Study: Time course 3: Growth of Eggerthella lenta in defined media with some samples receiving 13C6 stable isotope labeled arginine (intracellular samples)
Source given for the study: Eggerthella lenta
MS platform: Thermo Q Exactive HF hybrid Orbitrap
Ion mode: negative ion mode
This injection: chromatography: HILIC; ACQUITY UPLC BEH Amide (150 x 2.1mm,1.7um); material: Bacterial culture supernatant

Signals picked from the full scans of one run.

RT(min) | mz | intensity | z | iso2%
3.40 | 271.9215 | 1.3e4 | - | -
3.40 | 201.9833 | 1.2e4 | - | -
3.40 | 103.0401 | 8.2e3 | - | -
3.40 | 235.9333 | 7.9e3 | - | -
3.40 | 237.8862 | 7.7e3 | - | -
3.40 | 178.9041 | 7.3e3 | - | -
3.40 | 331.8073 | 7.2e3 | - | -
3.40 | 257.9135 | 6.9e3 | - | -
3.40 | 100.9050 | 6.9e3 | - | -
3.41 | 135.0107 | 8.2e4 | - | -
3.41 | 212.1327 | 2.3e4 | - | -
3.41 | 190.9764 | 2.2e4 | - | -
3.41 | 187.9079 | 1.8e4 | - | -
3.41 | 231.9974 | 1.6e4 | - | -
3.41 | 241.9671 | 1.4e4 | - | -
3.41 | 136.8946 | 1.3e4 | - | -
3.41 | 209.8339 | 1.1e4 | - | -
3.41 | 143.0351 | 1.0e4 | - | -
3.41 | 329.8100 | 9.2e3 | - | -
3.41 | 405.8320 | 7.7e3 | - | -
3.41 | 175.9246 | 6.9e3 | - | -
3.41 | 372.8083 | 6.8e3 | - | -
3.43 | 172.9580 | 1.1e4 | - | -
3.43 | 146.9076 | 1.1e4 | - | -
3.43 | 122.0247 | 1.0e4 | - | -
3.43 | 321.8722 | 1.0e4 | - | -
3.43 | 171.9470 | 9.1e3 | - | -
3.43 | 404.8463 | 7.9e3 | - | -
3.43 | 193.9107 | 7.7e3 | - | -
3.43 | 331.9328 | 7.6e3 | - | -
3.44 | 90.9987 | 1.3e4 | - | -
3.44 | 188.9494 | 8.3e3 | - | -
3.44 | 390.8376 | 7.9e3 | - | -
3.45 | 240.8556 | 9.4e3 | - | -
3.46 | 140.9861 | 5.9e4 | - | -
3.46 | 309.0464 | 9.4e3 | - | -
3.46 | 102.9334 | 8.1e3 | - | -
3.46 | 216.9357 | 8.1e3 | - | -
3.48 | 61.9971 | 4.8e4 | - | -
3.48 | 261.8927 | 3.0e4 | - | -
3.48 | 177.9032 | 1.8e4 | - | -
3.48 | 300.9202 | 1.0e4 | - | -
3.48 | 124.9839 | 8.8e3 | - | -
3.48 | 288.9136 | 8.5e3 | - | -
3.48 | 257.8568 | 7.9e3 | - | -
3.48 | 235.9934 | 7.3e3 | - | -
3.49 | 194.9059 | 1.3e4 | - | -
3.49 | 119.9075 | 1.3e4 | - | -
3.49 | 166.8333 | 7.5e3 | - | -
3.50 | 190.9248 | 3.2e4 | - | -
3.50 | 166.8917 | 1.7e4 | - | -
3.50 | 277.1845 | 1.2e4 | - | -
3.50 | 190.9188 | 1.2e4 | - | -
3.50 | 176.0387 | 8.2e3 | - | -
3.50 | 174.9562 | 7.6e3 | - | -
3.51 | 417.8549 | 1.5e4 | - | -
3.51 | 212.0634 | 1.4e4 | - | -
3.51 | 294.1796 | 1.1e4 | - | -
3.51 | 161.0568 | 1.0e4 | - | -
3.51 | 136.8922 | 9.7e3 | - | -
3.51 | 235.8594 | 8.2e3 | - | -
3.51 | 187.9290 | 7.9e3 | - | -
3.51 | 277.9067 | 7.3e3 | - | -
3.53 | 91.0003 | 2.0e4 | - | -
3.53 | 112.9807 | 1.4e4 | - | -
3.54 | 347.8722 | 1.0e4 | - | -
3.54 | 143.0543 | 9.0e3 | - | -
3.54 | 215.0100 | 8.0e3 | - | -
3.54 | 112.0234 | 7.0e3 | - | -
3.55 | 103.9202 | 3.5e4 | - | -
3.55 | 390.8380 | 9.0e3 | - | -
3.55 | 223.8396 | 7.7e3 | - | -
3.55 | 314.8178 | 7.0e3 | - | -
3.56 | 118.9259 | 9.4e3 | - | -
3.56 | 237.8864 | 8.8e3 | - | -
3.58 | 236.9297 | 2.7e4 | - | -
3.58 | 146.9690 | 1.1e4 | - | -
3.58 | 189.9404 | 9.8e3 | - | -
3.58 | 91.0302 | 9.8e3 | - | -
3.58 | 143.0351 | 9.6e3 | - | -
3.58 | 389.7987 | 8.9e3 | - | -
3.58 | 172.9580 | 7.0e3 | - | -
3.59 | 135.0107 | 6.7e4 | - | -
3.59 | 90.9876 | 5.4e4 | - | -
3.59 | 316.9095 | 3.5e4 | - | -
3.59 | 112.9634 | 3.2e4 | - | -
3.59 | 212.0190 | 2.3e4 | - | -
3.59 | 190.8795 | 2.2e4 | - | -
3.59 | 187.8133 | 1.7e4 | - | -
3.59 | 91.0083 | 1.6e4 | - | -
3.59 | 185.9484 | 1.4e4 | - | -
3.59 | 231.8659 | 1.4e4 | - | -
3.59 | 190.9386 | 1.3e4 | - | -
3.59 | 241.9131 | 1.1e4 | - | -
3.59 | 159.0664 | 1.1e4 | - | -
3.59 | 387.8435 | 1.0e4 | - | -
3.59 | 189.8101 | 1.0e4 | - | -
3.59 | 187.9470 | 8.6e3 | - | -
3.59 | 128.0379 | 8.5e3 | - | -
3.59 | 162.9400 | 8.0e3 | - | -
